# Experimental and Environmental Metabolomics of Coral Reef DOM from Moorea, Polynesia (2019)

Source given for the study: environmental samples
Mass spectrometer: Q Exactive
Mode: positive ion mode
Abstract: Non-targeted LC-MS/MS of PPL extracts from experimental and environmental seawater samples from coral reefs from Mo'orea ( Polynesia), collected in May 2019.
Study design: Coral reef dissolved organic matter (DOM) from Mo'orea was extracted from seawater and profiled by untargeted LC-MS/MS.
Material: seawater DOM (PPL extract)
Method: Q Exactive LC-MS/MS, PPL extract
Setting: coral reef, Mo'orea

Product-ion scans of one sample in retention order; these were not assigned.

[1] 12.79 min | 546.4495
| m/z | rel. int. |
|---|---|
| 254.8296 | 58 |
| 254.9820 | 53 |
| 504.4831 | 53 |
| 514.4249 | 664 |
| 546.4474 | 999 |
